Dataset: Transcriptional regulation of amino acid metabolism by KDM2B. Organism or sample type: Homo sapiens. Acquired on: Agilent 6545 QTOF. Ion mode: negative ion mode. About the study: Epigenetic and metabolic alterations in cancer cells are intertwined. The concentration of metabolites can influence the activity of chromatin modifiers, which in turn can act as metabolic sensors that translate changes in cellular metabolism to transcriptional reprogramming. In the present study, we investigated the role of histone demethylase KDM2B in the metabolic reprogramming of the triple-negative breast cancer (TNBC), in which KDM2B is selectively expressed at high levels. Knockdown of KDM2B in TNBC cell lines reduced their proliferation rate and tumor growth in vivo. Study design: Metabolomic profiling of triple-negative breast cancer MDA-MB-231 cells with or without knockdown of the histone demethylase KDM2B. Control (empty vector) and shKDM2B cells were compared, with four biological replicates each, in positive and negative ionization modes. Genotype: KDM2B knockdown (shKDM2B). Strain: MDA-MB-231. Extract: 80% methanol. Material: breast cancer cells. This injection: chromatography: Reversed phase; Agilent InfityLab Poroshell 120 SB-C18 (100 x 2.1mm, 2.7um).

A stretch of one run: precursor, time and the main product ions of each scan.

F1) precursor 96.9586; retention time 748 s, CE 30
{65.574 (1) 71.638 (2) 78.957 (62) 79.956 (4) 96.958 (100)}

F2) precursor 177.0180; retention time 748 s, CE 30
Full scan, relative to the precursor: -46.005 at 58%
{78.957 (14) 92.995 (92) 93.993 (8) 113.001 (100) 131.013 (48) 132.012 (56) 141.867 (13) 147.963 (11) 157.008 (12) 177.017 (39)}

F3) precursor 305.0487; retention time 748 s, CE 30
{130.017 (16) 173.027 (34) 174.024 (100) 175.019 (51) 216.990 (16) 244.982 (47) 264.991 (33) 284.998 (15) 287.039 (54) 288.034 (47)}

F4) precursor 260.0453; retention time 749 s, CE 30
{128.023 (5) 129.020 (60) 130.017 (100) 131.012 (29) 216.038 (9) 217.033 (27) 218.031 (10) 242.035 (8) 243.031 (12) 260.046 (8)}

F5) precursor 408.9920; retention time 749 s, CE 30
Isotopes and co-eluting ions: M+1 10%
{71.078 (9) 265.009 (10) 300.988 (6) 304.983 (100) 315.759 (5) 324.988 (13) 328.987 (5) 334.291 (4) 348.991 (8) 368.987 (5)}

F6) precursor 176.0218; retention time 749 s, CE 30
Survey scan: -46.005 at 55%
{78.957 (4) 92.994 (12) 113.001 (10) 118.965 (14) 130.015 (9) 131.014 (6) 146.959 (100) 154.991 (7) 160.976 (10) 176.023 (5)}

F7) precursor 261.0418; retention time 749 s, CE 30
{129.020 (24) 130.017 (100) 131.012 (61) 217.033 (17) 218.031 (25) 219.027 (3) 240.988 (3) 243.031 (10) 244.026 (9) 261.040 (10)}

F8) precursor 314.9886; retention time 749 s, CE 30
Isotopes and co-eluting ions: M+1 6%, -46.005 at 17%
{68.994 (52) 112.984 (100) 130.991 (5) 210.999 (4) 226.995 (4) 228.990 (4) 231.005 (4) 254.986 (6) 294.976 (8) 314.984 (10)}

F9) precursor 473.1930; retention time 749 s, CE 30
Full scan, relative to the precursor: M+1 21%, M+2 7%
{73.028 (3) 75.044 (5) 107.036 (5) 134.023 (100) 135.026 (3) 265.013 (3) 326.164 (28) 328.981 (18) 348.991 (6) 455.364 (2)}

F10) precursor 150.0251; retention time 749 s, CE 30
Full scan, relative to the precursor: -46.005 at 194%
{57.040 (4) 104.020 (54) 105.016 (100) 129.020 (4) 130.015 (20) 131.012 (31) 147.842 (4)}

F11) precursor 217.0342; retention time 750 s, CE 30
{70.979 (2) 86.008 (6) 87.005 (6) 144.031 (2) 171.030 (2) 172.027 (6) 197.003 (2) 199.023 (2) 200.019 (3) 217.033 (100)}

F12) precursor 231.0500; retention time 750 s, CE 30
{69.955 (7) 86.009 (5) 87.005 (4) 100.025 (4) 182.988 (6) 187.871 (5) 190.991 (10) 199.135 (10) 210.999 (18) 231.051 (100)}

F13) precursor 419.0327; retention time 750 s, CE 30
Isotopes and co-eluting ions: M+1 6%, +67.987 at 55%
{173.081 (29) 187.096 (23) 234.999 (25) 248.996 (26) 255.006 (100) 266.988 (40) 275.011 (65) 294.982 (72) 314.989 (54) 334.994 (26)}

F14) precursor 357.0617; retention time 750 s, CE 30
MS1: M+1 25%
{121.028 (100) 122.032 (4) 181.064 (8) 225.055 (12) 276.993 (3) 297.000 (4) 313.073 (5) 316.981 (10) 336.992 (3) 357.062 (7)}

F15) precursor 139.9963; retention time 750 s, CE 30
{59.387 (100) 72.509 (90) 86.383 (88) 115.520 (88)}

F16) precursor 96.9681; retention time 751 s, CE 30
{71.923 (4) 78.957 (100) 79.956 (6)}

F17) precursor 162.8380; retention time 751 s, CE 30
{85.961 (2) 86.989 (2) 89.003 (3) 92.995 (3) 118.992 (28) 130.015 (2) 131.012 (3) 142.993 (7) 144.031 (2) 162.838 (100)}

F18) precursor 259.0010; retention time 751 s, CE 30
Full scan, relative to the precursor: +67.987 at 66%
{128.024 (23) 129.020 (100) 130.017 (90) 154.991 (23) 174.998 (32) 192.987 (21) 216.038 (31) 217.036 (18) 238.991 (22) 242.035 (20)}

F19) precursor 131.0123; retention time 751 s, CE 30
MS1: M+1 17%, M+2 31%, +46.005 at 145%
{53.604 (53) 60.232 (51) 70.846 (55) 74.013 (63) 76.500 (54) 81.592 (53) 82.502 (83) 85.798 (52) 131.012 (100)}

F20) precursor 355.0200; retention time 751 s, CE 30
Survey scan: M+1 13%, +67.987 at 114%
{204.988 (31) 210.999 (51) 231.005 (100) 251.013 (33) 254.990 (22) 266.988 (26) 270.980 (27) 274.997 (29) 294.982 (38) 314.987 (42)}

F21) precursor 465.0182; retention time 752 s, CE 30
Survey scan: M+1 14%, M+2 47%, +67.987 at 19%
{255.006 (24) 261.016 (46) 272.996 (30) 280.984 (31) 298.992 (18) 300.988 (100) 316.987 (16) 320.996 (72) 341.005 (44) 424.991 (14)}

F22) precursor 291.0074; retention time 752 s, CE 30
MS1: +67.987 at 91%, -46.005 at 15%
{130.015 (28) 131.012 (40) 145.028 (38) 166.992 (14) 186.997 (100) 204.989 (23) 207.004 (35) 230.987 (37) 250.994 (18) 270.976 (32)}

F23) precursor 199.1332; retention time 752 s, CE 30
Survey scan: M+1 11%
{98.955 (2) 111.080 (3) 135.004 (4) 142.946 (5) 162.838 (7) 164.835 (8) 170.941 (2) 178.993 (9) 199.134 (100)}

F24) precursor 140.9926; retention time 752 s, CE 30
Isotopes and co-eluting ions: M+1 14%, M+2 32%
{69.790 (84) 72.945 (100) 110.818 (89) 112.704 (79)}

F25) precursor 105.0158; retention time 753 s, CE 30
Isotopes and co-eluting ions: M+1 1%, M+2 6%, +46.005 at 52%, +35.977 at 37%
{61.958 (49) 70.623 (100) 78.631 (47) 97.722 (60)}

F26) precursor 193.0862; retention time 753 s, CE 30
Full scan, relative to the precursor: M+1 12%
{90.932 (2) 128.996 (1) 130.016 (4) 131.012 (7) 152.996 (1) 162.838 (1) 174.024 (1) 175.021 (1) 176.018 (1) 193.087 (100)}

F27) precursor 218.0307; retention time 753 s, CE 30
{86.008 (2) 87.005 (6) 144.031 (1) 145.028 (1) 172.027 (4) 173.024 (4) 198.998 (1) 200.019 (2) 201.016 (2) 218.031 (100)}

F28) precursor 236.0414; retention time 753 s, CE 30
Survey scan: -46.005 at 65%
{103.000 (39) 104.020 (15) 105.016 (20) 175.019 (16) 189.036 (18) 197.003 (15) 214.994 (29) 216.990 (65) 218.031 (100) 219.027 (51)}

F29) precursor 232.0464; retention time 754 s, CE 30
{86.008 (3) 87.005 (6) 101.021 (4) 102.004 (7) 103.000 (3) 187.871 (3) 190.991 (4) 199.134 (14) 210.999 (4) 232.047 (100)}

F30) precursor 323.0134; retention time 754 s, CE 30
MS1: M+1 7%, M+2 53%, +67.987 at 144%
{192.989 (29) 198.999 (39) 216.990 (36) 219.005 (48) 239.010 (18) 242.988 (21) 254.985 (42) 262.992 (26) 282.979 (100) 302.983 (48)}

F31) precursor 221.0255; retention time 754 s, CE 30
{89.003 (26) 131.012 (22) 145.028 (7) 154.992 (15) 174.024 (31) 175.019 (100) 176.018 (9) 185.875 (14) 191.014 (9) 221.026 (24)}

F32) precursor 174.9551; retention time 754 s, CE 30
{118.965 (8) 146.961 (100) 154.992 (8) 160.976 (9) 174.956 (12)}

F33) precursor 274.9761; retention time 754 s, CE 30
{129.020 (20) 130.016 (100) 131.013 (52) 144.032 (44) 145.029 (25) 158.986 (72) 231.049 (15) 232.048 (21) 254.987 (37) 274.975 (77)}

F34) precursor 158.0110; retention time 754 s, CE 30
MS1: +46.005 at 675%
{73.923 (3) 86.992 (4) 92.995 (8) 102.988 (13) 113.059 (8) 114.987 (17) 129.020 (11) 130.017 (98) 131.012 (100) 158.011 (23)}

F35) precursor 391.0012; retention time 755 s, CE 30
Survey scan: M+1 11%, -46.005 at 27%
{216.990 (6) 247.018 (4) 264.988 (5) 266.987 (100) 286.993 (54) 290.987 (7) 302.989 (4) 307.000 (3) 330.983 (7) 370.992 (4)}

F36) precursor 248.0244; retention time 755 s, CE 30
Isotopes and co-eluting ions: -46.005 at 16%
{131.012 (27) 174.024 (84) 175.019 (58) 202.020 (96) 203.015 (61) 217.036 (24) 218.031 (100) 219.026 (59) 226.995 (29) 228.990 (64)}

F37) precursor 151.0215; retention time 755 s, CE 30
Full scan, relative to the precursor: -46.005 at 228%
{76.094 (3) 92.927 (4) 104.019 (23) 105.016 (100) 122.951 (4) 130.017 (7) 131.012 (23)}

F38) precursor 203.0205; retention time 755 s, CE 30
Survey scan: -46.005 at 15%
{116.994 (2) 129.020 (8) 130.017 (17) 157.015 (36) 158.011 (100) 160.027 (3) 174.024 (3) 182.988 (6)}

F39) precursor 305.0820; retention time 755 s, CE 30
{173.027 (14) 174.024 (31) 175.019 (14) 216.988 (6) 244.983 (16) 264.992 (13) 277.089 (15) 287.040 (17) 288.034 (14) 305.080 (100)}

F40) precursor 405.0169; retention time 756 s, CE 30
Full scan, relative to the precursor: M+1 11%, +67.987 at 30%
{69.948 (13) 240.988 (31) 254.987 (31) 260.995 (92) 281.001 (100) 301.008 (26) 304.984 (9) 324.994 (14) 345.000 (8) 364.986 (8)}

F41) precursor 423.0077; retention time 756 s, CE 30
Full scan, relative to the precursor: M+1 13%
{248.996 (11) 256.983 (7) 278.988 (100) 298.991 (100) 299.995 (5) 314.989 (5) 319.000 (28) 322.980 (8) 342.985 (7) 362.984 (7)}

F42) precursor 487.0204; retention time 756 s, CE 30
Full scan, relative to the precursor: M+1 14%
{106.076 (8) 133.864 (8) 165.803 (9) 172.807 (8) 302.988 (83) 316.982 (12) 322.991 (100) 342.999 (52)}

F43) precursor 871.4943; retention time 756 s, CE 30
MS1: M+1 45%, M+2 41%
{87.094 (79) 125.165 (90) 186.842 (81) 241.038 (91) 320.680 (83) 389.861 (100) 648.603 (86) 858.248 (91)}

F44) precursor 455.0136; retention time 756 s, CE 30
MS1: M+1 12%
{169.145 (6) 226.215 (8) 246.760 (7) 268.985 (10) 288.991 (9) 290.986 (100) 310.992 (93) 331.000 (45) 351.003 (10) 373.205 (7)}

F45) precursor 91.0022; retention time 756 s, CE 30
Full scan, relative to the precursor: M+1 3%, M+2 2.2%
{71.230 (100) 73.611 (39) 84.055 (41)}

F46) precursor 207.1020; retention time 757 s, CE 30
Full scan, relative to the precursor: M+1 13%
{109.028 (15) 122.036 (3) 131.012 (10) 150.031 (4) 159.006 (3) 161.011 (6) 166.992 (4) 179.106 (14) 186.999 (9) 207.103 (100)}

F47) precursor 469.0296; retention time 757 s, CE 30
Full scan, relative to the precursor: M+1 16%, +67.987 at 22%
{264.988 (8) 278.989 (15) 284.997 (66) 298.997 (11) 305.005 (100) 316.982 (11) 325.010 (39) 344.976 (21) 364.986 (9) 369.001 (12)}

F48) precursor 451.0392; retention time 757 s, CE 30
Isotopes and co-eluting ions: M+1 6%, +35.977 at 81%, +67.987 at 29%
{240.992 (10) 246.999 (21) 267.004 (58) 278.984 (19) 281.002 (11) 287.013 (100) 298.992 (14) 306.980 (71) 326.987 (55) 331.005 (16)}

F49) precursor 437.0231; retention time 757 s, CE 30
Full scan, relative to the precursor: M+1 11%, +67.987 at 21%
{252.990 (11) 266.988 (21) 272.996 (100) 286.993 (7) 288.996 (8) 293.002 (75) 313.009 (32) 316.982 (8) 332.979 (10) 356.979 (8)}

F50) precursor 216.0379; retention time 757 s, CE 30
{85.012 (5) 86.008 (13) 87.004 (4) 171.030 (6) 176.997 (3) 197.003 (5) 197.116 (4) 198.027 (2) 199.025 (6) 216.038 (100)}

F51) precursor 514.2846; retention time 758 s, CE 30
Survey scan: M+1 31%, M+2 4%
{311.013 (1) 330.983 (1) 350.991 (1) 370.992 (1) 514.289 (100)}

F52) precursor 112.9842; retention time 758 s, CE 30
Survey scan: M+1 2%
{68.994 (100) 72.600 (2) 112.984 (6)}

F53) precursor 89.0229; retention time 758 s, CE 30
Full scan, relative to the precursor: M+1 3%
{70.176 (29) 77.509 (9) 89.023 (100)}

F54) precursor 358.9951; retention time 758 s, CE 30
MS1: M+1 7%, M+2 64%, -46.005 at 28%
{204.988 (6) 232.982 (6) 250.994 (6) 254.986 (100) 274.992 (15) 278.986 (15) 298.998 (10) 318.982 (10) 338.985 (12) 358.990 (8)}

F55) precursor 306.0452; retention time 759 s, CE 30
{131.012 (20) 174.022 (95) 175.019 (100) 244.983 (22) 264.987 (19) 266.988 (62) 277.089 (19) 287.040 (26) 288.034 (69) 289.028 (24)}

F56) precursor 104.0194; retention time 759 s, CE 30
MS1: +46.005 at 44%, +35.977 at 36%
{50.001 (77) 50.933 (83) 51.054 (87) 57.962 (96) 59.079 (75) 59.898 (76) 85.949 (74) 94.028 (87) 97.014 (100) 98.877 (78)}

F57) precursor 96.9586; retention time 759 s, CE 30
{72.945 (1) 78.957 (62) 79.956 (4) 96.958 (100)}

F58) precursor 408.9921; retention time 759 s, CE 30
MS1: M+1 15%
{265.009 (10) 285.016 (6) 299.095 (5) 304.983 (100) 308.979 (6) 324.983 (7) 328.981 (8) 349.004 (7) 368.981 (7) 408.995 (7)}

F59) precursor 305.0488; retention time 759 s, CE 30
{130.017 (22) 173.027 (41) 174.024 (100) 175.019 (47) 216.987 (21) 244.983 (56) 264.991 (48) 284.998 (18) 287.039 (58) 288.034 (42)}

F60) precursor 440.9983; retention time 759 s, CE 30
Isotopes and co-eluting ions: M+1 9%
{68.994 (5) 107.951 (4) 154.017 (5) 266.988 (19) 271.001 (5) 286.993 (6) 316.981 (100) 336.992 (16) 340.981 (8) 380.983 (7)}

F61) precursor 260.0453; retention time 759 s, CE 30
{128.023 (5) 129.020 (63) 130.017 (100) 131.012 (29) 216.038 (9) 217.033 (26) 218.031 (11) 242.035 (8) 243.030 (14) 260.046 (7)}

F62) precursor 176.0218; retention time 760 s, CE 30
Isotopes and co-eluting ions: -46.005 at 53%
{78.957 (5) 92.995 (13) 113.001 (19) 118.965 (14) 131.012 (6) 146.959 (100) 147.963 (8) 154.991 (5) 160.976 (8) 176.021 (10)}

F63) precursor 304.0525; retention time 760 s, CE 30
{69.916 (35) 130.016 (25) 173.027 (93) 174.024 (100) 216.990 (40) 244.983 (66) 264.991 (54) 282.979 (30) 286.041 (54) 287.039 (71)}

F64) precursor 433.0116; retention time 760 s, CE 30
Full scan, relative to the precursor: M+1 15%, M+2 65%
{72.953 (13) 240.992 (14) 249.015 (42) 268.986 (59) 288.991 (100) 308.998 (48) 313.016 (14) 329.010 (19) 352.983 (29) 412.986 (15)}

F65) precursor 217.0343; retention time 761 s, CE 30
{86.008 (5) 87.005 (6) 130.015 (1) 144.031 (2) 171.030 (2) 172.027 (6) 197.003 (1) 199.022 (2) 200.020 (4) 217.033 (100)}

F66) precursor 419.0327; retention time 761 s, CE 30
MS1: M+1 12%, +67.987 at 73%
{228.990 (23) 234.999 (20) 248.996 (18) 255.006 (100) 266.987 (46) 275.014 (65) 278.989 (14) 294.982 (78) 298.992 (13) 314.989 (36)}

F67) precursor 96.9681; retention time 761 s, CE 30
{71.885 (3) 78.957 (100) 79.956 (6)}

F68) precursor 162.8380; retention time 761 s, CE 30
{89.004 (2) 92.995 (3) 95.038 (2) 113.057 (2) 118.991 (24) 130.015 (2) 131.012 (4) 142.991 (5) 162.838 (100)}

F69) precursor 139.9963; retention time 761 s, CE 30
{53.583 (50) 66.403 (48) 70.978 (100) 83.301 (48) 135.852 (52)}

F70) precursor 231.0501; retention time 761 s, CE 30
{71.924 (4) 86.008 (5) 87.005 (5) 99.924 (6) 182.988 (5) 190.992 (12) 202.993 (3) 210.999 (18) 214.035 (3) 231.051 (100)}

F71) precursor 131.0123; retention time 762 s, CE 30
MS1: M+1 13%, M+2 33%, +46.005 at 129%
{50.379 (30) 58.864 (27) 65.258 (30) 67.092 (27) 68.408 (27) 70.360 (100) 100.297 (35) 115.919 (31) 122.378 (31) 131.012 (36)}

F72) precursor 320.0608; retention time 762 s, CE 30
{174.022 (96) 175.020 (99) 204.988 (64) 232.982 (67) 254.986 (86) 258.999 (58) 260.999 (77) 278.981 (100) 298.990 (85) 302.049 (79)}

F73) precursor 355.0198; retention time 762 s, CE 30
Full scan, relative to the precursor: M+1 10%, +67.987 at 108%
{204.988 (29) 211.000 (59) 231.005 (100) 251.014 (37) 254.990 (30) 266.987 (48) 274.992 (31) 294.982 (46) 314.983 (40) 334.994 (25)}

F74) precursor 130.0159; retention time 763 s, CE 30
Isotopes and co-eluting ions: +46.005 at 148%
{68.437 (21) 70.134 (100) 71.203 (23) 71.529 (27) 75.333 (22) 76.384 (24) 87.044 (27) 103.691 (23) 105.748 (24)}

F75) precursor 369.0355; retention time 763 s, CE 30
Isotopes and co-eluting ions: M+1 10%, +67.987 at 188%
{205.008 (30) 216.990 (34) 225.013 (68) 244.983 (79) 264.992 (100) 268.985 (32) 288.987 (52) 308.994 (37) 328.977 (99) 348.988 (60)}

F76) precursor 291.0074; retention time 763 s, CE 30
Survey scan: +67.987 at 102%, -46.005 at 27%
{130.016 (50) 131.012 (53) 145.028 (59) 154.991 (22) 186.997 (100) 204.988 (30) 207.005 (44) 231.005 (13) 250.994 (29) 270.975 (54)}

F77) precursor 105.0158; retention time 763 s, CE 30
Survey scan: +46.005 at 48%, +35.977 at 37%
{53.341 (57) 66.687 (58) 71.323 (100)}

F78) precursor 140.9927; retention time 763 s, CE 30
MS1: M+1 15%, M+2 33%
{70.626 (100) 99.635 (25) 99.930 (23)}

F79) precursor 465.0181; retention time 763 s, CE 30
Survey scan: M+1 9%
{261.016 (27) 272.996 (34) 281.019 (35) 300.014 (13) 300.992 (100) 315.175 (13) 320.997 (90) 341.005 (40) 364.986 (20) 424.983 (13)}

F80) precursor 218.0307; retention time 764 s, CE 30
{70.933 (1) 86.008 (2) 87.005 (7) 144.031 (1) 145.028 (1) 172.027 (4) 173.025 (5) 200.020 (2) 201.016 (1) 218.031 (100)}

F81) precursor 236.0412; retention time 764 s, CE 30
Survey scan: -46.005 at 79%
{103.000 (39) 105.016 (15) 152.996 (12) 174.024 (14) 175.019 (17) 189.036 (17) 214.994 (13) 216.990 (50) 218.031 (100) 219.027 (49)}

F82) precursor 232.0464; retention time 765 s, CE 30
{87.005 (5) 101.021 (4) 102.004 (5) 103.000 (2) 115.919 (3) 166.992 (3) 190.991 (3) 210.999 (4) 212.996 (3) 232.047 (100)}

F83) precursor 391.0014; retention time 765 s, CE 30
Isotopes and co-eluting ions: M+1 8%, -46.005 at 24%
{216.990 (5) 244.983 (4) 264.988 (6) 266.987 (100) 286.992 (56) 290.987 (7) 302.989 (6) 307.000 (6) 350.991 (6) 370.992 (6)}

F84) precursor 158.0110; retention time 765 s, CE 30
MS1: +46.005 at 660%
{87.005 (4) 92.994 (4) 97.064 (4) 102.988 (7) 113.060 (6) 114.988 (14) 129.020 (8) 130.017 (97) 131.012 (100) 158.011 (21)}

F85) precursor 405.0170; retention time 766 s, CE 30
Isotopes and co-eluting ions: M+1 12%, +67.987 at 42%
{229.010 (7) 240.988 (30) 254.986 (19) 260.995 (82) 278.984 (7) 281.002 (100) 284.980 (9) 301.007 (20) 304.984 (6) 324.988 (9)}

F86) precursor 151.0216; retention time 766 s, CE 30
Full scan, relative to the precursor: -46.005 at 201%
{104.020 (14) 105.016 (100) 107.104 (3) 122.951 (6) 130.017 (8) 131.012 (31) 132.012 (3)}

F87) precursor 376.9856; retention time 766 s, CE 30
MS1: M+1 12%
{92.995 (16) 130.992 (6) 242.987 (20) 266.988 (10) 268.985 (7) 288.991 (10) 292.983 (100) 316.983 (38) 336.992 (11) 376.988 (12)}

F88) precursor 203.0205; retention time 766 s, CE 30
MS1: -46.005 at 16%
{129.020 (8) 130.017 (18) 157.015 (34) 158.011 (100) 174.024 (3) 182.986 (3)}

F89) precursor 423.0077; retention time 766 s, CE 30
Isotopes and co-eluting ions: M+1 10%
{248.996 (9) 256.983 (4) 278.988 (79) 294.982 (5) 298.991 (100) 319.000 (19) 322.975 (5) 339.007 (5) 342.979 (8) 362.991 (5)}

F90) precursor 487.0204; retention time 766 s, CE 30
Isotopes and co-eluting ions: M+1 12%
{113.059 (7) 273.001 (9) 302.988 (63) 303.992 (8) 308.829 (8) 316.982 (12) 322.991 (100) 323.996 (8) 342.997 (53) 363.004 (21)}

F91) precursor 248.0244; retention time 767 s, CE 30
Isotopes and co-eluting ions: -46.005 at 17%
{131.012 (18) 174.024 (87) 175.019 (49) 201.021 (19) 202.020 (100) 203.014 (72) 217.036 (29) 218.031 (92) 219.026 (48) 228.990 (36)}

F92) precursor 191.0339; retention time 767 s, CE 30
{58.993 (20) 87.924 (5) 102.947 (100) 103.919 (6) 105.016 (7) 111.007 (7) 130.015 (12) 142.991 (4) 146.937 (36) 170.986 (11)}

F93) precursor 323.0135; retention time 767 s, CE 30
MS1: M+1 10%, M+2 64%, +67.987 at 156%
{192.990 (10) 198.999 (29) 216.987 (37) 219.005 (32) 236.997 (11) 242.988 (11) 254.986 (32) 262.993 (27) 282.980 (100) 302.984 (48)}

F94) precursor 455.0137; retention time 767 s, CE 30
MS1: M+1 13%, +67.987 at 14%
{173.837 (5) 290.986 (100) 304.984 (8) 310.992 (88) 331.000 (47) 331.858 (6) 351.010 (7) 354.985 (10) 362.342 (6) 374.989 (8)}

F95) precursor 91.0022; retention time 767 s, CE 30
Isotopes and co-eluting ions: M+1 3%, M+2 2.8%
{61.923 (17) 64.511 (14) 67.768 (14) 68.663 (14) 69.811 (100)}

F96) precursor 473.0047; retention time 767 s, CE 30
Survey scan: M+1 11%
{70.069 (34) 134.025 (16) 136.991 (6) 159.912 (6) 284.998 (7) 306.980 (9) 328.981 (100) 348.990 (41) 369.001 (7) 372.993 (7)}

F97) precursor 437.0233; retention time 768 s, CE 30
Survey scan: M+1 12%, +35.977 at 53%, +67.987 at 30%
{252.990 (13) 266.987 (29) 272.996 (100) 293.003 (74) 304.984 (6) 313.011 (31) 316.987 (16) 332.979 (13) 336.992 (17) 356.986 (7)}

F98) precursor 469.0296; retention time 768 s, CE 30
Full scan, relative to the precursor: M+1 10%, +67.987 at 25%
{264.988 (8) 278.989 (19) 284.998 (63) 298.992 (7) 305.005 (100) 316.982 (7) 325.013 (52) 344.976 (23) 348.991 (10) 405.759 (6)}

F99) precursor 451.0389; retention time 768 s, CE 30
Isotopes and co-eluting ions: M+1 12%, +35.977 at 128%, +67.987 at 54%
{240.992 (14) 246.999 (22) 260.996 (21) 267.005 (78) 278.984 (30) 287.013 (100) 306.980 (98) 310.998 (11) 326.987 (46) 346.990 (13)}

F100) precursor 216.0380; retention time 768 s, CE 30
{85.012 (3) 86.009 (11) 87.005 (5) 133.009 (2) 152.994 (2) 171.030 (4) 197.003 (4) 197.116 (2) 199.025 (6) 216.038 (100)}
